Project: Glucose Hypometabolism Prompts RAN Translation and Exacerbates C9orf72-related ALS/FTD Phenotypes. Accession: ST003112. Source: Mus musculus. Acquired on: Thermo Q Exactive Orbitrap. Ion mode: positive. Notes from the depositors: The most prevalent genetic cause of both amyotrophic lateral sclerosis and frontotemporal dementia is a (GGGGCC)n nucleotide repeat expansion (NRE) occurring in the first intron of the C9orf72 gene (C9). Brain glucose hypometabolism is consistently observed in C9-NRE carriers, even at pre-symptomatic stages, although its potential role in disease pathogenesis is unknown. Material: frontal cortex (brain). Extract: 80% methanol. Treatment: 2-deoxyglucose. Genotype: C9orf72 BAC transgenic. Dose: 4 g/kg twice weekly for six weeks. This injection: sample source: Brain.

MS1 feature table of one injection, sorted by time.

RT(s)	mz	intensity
4	181.014	4.6e4
82	170.128	5.1e4
97	265.176	3.7e4
105	100.112	2.2e5
109	83.062	6.1e4
112	399.249	2.0e5
112	83.057	4.0e4
112	529.337	3.4e4
113	485.060	1.4e5
113	503.313	9.7e4
113	532.333	8.9e4
113	529.087	8.5e4
115	655.077	5.2e5
115	669.752	2.1e5
115	517.829	1.3e5
115	517.324	1.0e5
115	550.848	8.9e4
115	444.280	8.7e4
115	540.093	8.3e4
115	540.344	7.8e4
115	74.045	6.7e4
115	93.501	6.0e4
115	76.491	5.9e4
115	449.347	5.8e4
115	568.677	5.0e4
115	518.581	4.7e4
116	907.559	4.9e5
116	929.572	2.1e5
116	684.427	2.1e5
116	506.823	2.0e5
116	507.074	1.9e5
116	518.080	1.7e5
116	458.622	1.4e5
116	488.308	1.2e5
116	699.102	1.1e5
116	528.836	1.1e5
116	81.270	9.4e4
116	88.665	9.1e4
116	83.716	8.7e4
116	78.937	7.5e4
116	496.318	7.3e4
116	81.326	7.2e4
116	81.383	6.6e4
116	495.300	6.5e4
116	86.275	6.4e4
116	539.326	5.8e4
116	88.720	5.1e4
116	995.611	4.8e4
116	86.218	4.4e4
116	88.663	3.7e4
116	510.310	3.5e4
117	73.934	3.5e5
117	76.380	3.2e5
117	78.826	3.0e5
117	81.271	2.5e5
117	76.435	2.4e5
117	434.310	2.2e5
117	83.717	2.2e5
117	78.881	2.0e5
117	81.327	1.9e5
117	86.163	1.8e5
117	951.585	1.8e5
117	83.773	1.6e5
117	496.067	1.6e5
117	88.609	1.3e5
117	973.599	1.3e5
117	76.378	1.2e5
117	73.933	1.2e5
117	78.824	1.1e5
117	502.647	1.0e5
117	91.055	9.6e4
117	467.957	9.3e4
117	76.491	9.0e4
117	76.434	8.4e4
117	73.988	8.3e4
117	531.997	8.1e4
117	83.829	7.9e4
117	71.599	7.9e4
117	91.111	7.4e4
117	78.880	7.0e4
117	84.057	7.0e4
117	83.772	6.6e4
117	91.053	4.0e4
117	613.374	4.0e4
117	88.608	3.9e4
117	554.001	3.7e4
118	236.200	4.1e5
118	71.488	3.3e5
118	366.283	3.1e5
118	71.544	2.2e5
118	73.989	2.1e5
118	86.219	1.3e5
118	71.487	1.2e5
118	645.880	9.0e4
118	74.045	8.7e4
118	576.356	8.7e4
118	473.967	8.3e4
118	734.434	6.9e4
118	86.162	6.3e4
118	668.395	5.9e4
118	294.226	5.7e4
118	93.501	5.0e4
120	219.173	5.5e5
120	434.947	5.5e5
120	343.186	2.7e5
120	495.816	1.9e5
120	487.973	1.7e5
120	304.174	1.5e5
120	340.268	1.2e5
120	539.843	1.2e5
120	293.194	1.1e5
120	316.319	8.5e4
120	387.191	7.8e4
120	313.197	7.8e4
120	71.543	7.6e4
120	149.096	7.1e4
120	245.174	6.7e4
120	155.106	5.9e4
120	755.944	5.3e4
120	495.634	5.0e4
121	222.169	4.0e5
121	195.137	3.3e5
121	442.335	3.2e5
121	367.267	2.3e5
121	289.236	2.1e5
121	310.221	1.4e5
121	627.063	1.1e5
121	163.111	8.6e4
121	181.121	8.5e4
121	539.345	7.7e4
121	488.640	7.4e4
121	689.907	7.4e4
121	398.240	6.8e4
121	711.919	6.8e4
121	777.957	4.7e4
121	733.962	4.1e4
122	467.299	5.2e5
122	230.174	1.3e5
122	104.107	1.2e5
122	389.249	9.8e4
122	145.122	9.8e4
122	237.203	7.9e4
122	623.868	7.6e4
122	87.044	7.6e4
122	253.179	7.0e4
122	473.632	5.8e4
122	123.080	4.5e4
124	250.200	3.7e5
124	265.200	1.5e5
124	623.396	1.4e5
124	324.237	1.2e5
124	534.843	1.1e5
124	332.314	8.2e4
124	667.894	6.4e4
124	101.059	6.1e4
124	310.257	5.7e4
124	733.932	5.5e4
124	157.122	5.5e4
124	308.205	5.4e4
125	445.286	3.7e5
125	322.184	1.6e5
125	282.226	1.5e5
125	235.153	1.2e5
125	332.295	9.6e4
125	960.589	9.2e4
125	187.096	9.2e4
125	468.302	9.1e4
125	828.512	7.9e4
125	183.077	6.3e4
125	240.231	5.1e4
126	401.260	1.9e5
126	224.185	1.9e5
126	271.114	1.8e5
126	379.247	1.7e5
126	278.159	1.5e5
126	249.169	1.5e5
126	255.062	1.0e5
126	250.177	9.6e4
126	252.180	7.3e4
126	292.174	6.1e4
126	155.070	5.8e4
126	191.163	4.8e4
127	331.208	4.6e5
127	236.148	3.0e5
127	423.273	2.7e5
127	214.179	2.5e5
127	219.122	2.2e5
127	113.059	1.6e5
127	455.187	1.5e5
127	383.262	1.4e5
127	302.268	1.1e5
127	241.104	6.4e4
127	405.244	5.8e4
127	248.163	4.1e4
129	207.158	2.9e5
129	280.114	2.4e5
129	400.289	2.4e5
129	175.132	2.1e5
129	696.434	1.6e5
129	266.195	1.4e5
129	784.486	9.1e4
129	200.164	7.8e4
129	916.563	7.7e4
129	328.195	6.7e4
129	222.184	5.9e4
129	372.221	5.9e4
129	242.174	4.8e4
129	961.592	4.1e4
130	652.409	2.2e5
130	173.080	2.0e5
130	261.132	1.3e5
130	194.153	1.2e5
130	240.180	1.1e5
130	740.460	1.1e5
130	272.133	7.3e4
130	275.147	5.0e4
130	254.174	4.6e4
130	232.169	4.0e4
131	608.382	2.9e5
131	289.140	1.2e5
131	284.169	1.0e5
131	279.092	1.0e5
131	115.075	7.4e4
131	279.143	7.3e4
131	242.123	7.0e4
131	243.206	6.9e4
131	224.164	5.4e4
131	220.169	4.5e4
133	564.357	4.2e5
133	296.169	1.7e5
133	208.169	1.5e5
133	208.154	1.5e5
133	206.153	8.7e4
133	198.184	7.7e4
133	314.216	6.6e4
133	204.138	6.2e4
133	173.164	5.3e4
133	286.236	3.9e4
134	299.160	5.0e5
134	191.127	1.5e5
134	270.190	1.4e5
134	191.142	1.2e5
134	240.143	1.2e5
134	210.148	8.4e4
134	226.158	7.5e4
134	240.195	7.1e4
134	192.137	6.9e4
134	190.122	6.7e4
134	301.124	6.4e4
134	196.169	6.4e4
134	136.021	5.9e4
134	222.148	5.1e4
134	147.076	4.0e4
134	253.163	3.4e4
135	180.138	1.4e5
135	237.169	6.4e4
135	282.190	4.7e4
135	254.159	4.5e4
135	232.190	4.5e4
135	234.148	4.2e4
136	146.117	3.3e5
136	181.169	3.1e5
136	216.195	2.4e5
136	180.101	2.0e5
136	172.133	1.8e5
136	304.283	1.4e5
136	217.154	9.0e4
136	226.179	9.0e4
136	179.127	6.0e4
136	188.106	5.3e4
136	183.101	4.1e4
136	209.164	3.9e4
138	209.138	2.1e5
138	226.164	1.9e5
138	268.174	1.4e5
138	236.164	8.7e4
138	168.138	7.8e4
138	196.117	6.1e4
138	228.159	5.1e4
138	206.138	4.8e4
139	122.096	5.2e5
139	195.185	1.7e5
139	117.091	1.5e5
139	246.152	1.0e5
139	224.148	5.3e4
139	179.091	5.3e4
140	182.153	4.5e5
140	164.073	1.5e5
140	167.154	1.3e5
140	223.153	1.0e5
140	371.226	9.9e4
140	393.208	8.2e4
140	176.106	7.5e4
140	208.132	6.9e4
140	186.148	5.7e4
140	238.179	3.9e4
140	229.154	3.7e4
142	203.138	8.2e4
142	196.132	7.1e4
142	182.138	6.3e4
142	602.373	6.0e4
142	170.153	5.7e4
142	83.063	5.3e4
142	193.133	4.6e4
142	135.101	4.5e4
142	207.148	4.1e4
142	200.127	3.7e4
143	267.179	5.5e5
143	327.200	3.4e5
143	166.122	1.6e5
143	165.112	1.5e5
143	558.347	1.0e5
143	349.182	1.0e5
143	388.233	7.0e4
143	225.195	7.0e4
143	178.122	5.9e4
144	284.206	4.4e5
144	289.161	2.5e5
144	212.019	1.8e5
144	506.315	5.6e4
144	370.222	5.0e4
144	342.226	3.7e4
144	365.156	3.5e4
146	156.138	2.4e5
146	187.122	1.2e5
146	514.320	9.5e4
146	153.102	5.8e4
146	214.143	4.8e4
146	213.159	4.7e4
147	462.289	7.9e4
147	298.215	7.2e4
147	344.208	6.3e4
147	219.112	5.9e4
147	321.146	5.4e4
147	173.107	4.8e4
147	233.148	4.5e4
147	624.320	3.4e4
148	305.156	2.7e5
148	326.197	1.1e5
148	200.237	1.1e5
148	211.180	8.6e4
148	246.242	7.8e4
148	182.117	7.7e4
148	370.257	7.7e4
148	167.117	5.4e4
148	294.205	3.9e4
148	209.128	3.6e4
150	139.122	1.6e5
150	470.294	1.1e5
150	162.091	9.4e4
150	418.263	9.0e4
150	126.091	8.5e4
150	209.200	6.9e4
150	151.111	6.0e4
150	189.123	3.6e4
150	544.331	3.4e4
151	152.106	2.6e5
151	196.096	1.1e5
151	211.143	1.0e5
151	549.321	3.5e4
152	198.148	1.2e5
152	300.182	8.2e4
152	297.201	6.4e4
152	580.294	5.4e4
154	261.130	4.8e5
154	186.112	1.5e5
154	426.268	8.6e4
154	277.104	5.1e4
154	282.171	4.5e4
154	151.122	3.4e4
155	154.122	1.4e5
155	153.138	9.5e4
155	164.106	8.2e4
155	184.133	7.7e4
155	238.164	7.5e4
155	272.130	5.7e4
155	250.064	3.4e4
156	192.159	5.2e5
156	536.268	7.6e4
156	374.237	6.8e4
156	293.265	5.9e4
156	270.216	4.0e4
156	456.279	3.9e4
156	453.342	3.4e4
156	179.117	3.4e4
158	331.203	2.6e5
158	156.101	1.0e5
158	272.221	4.7e4
158	444.242	4.6e4
158	344.241	4.3e4
158	234.206	3.6e4
159	100.075	3.1e5
159	228.231	8.7e4
159	382.242	6.4e4
159	219.083	6.0e4
159	232.190	3.4e4
160	255.064	7.6e4
160	106.065	4.9e4
160	330.211	4.5e4
162	292.262	2.8e5
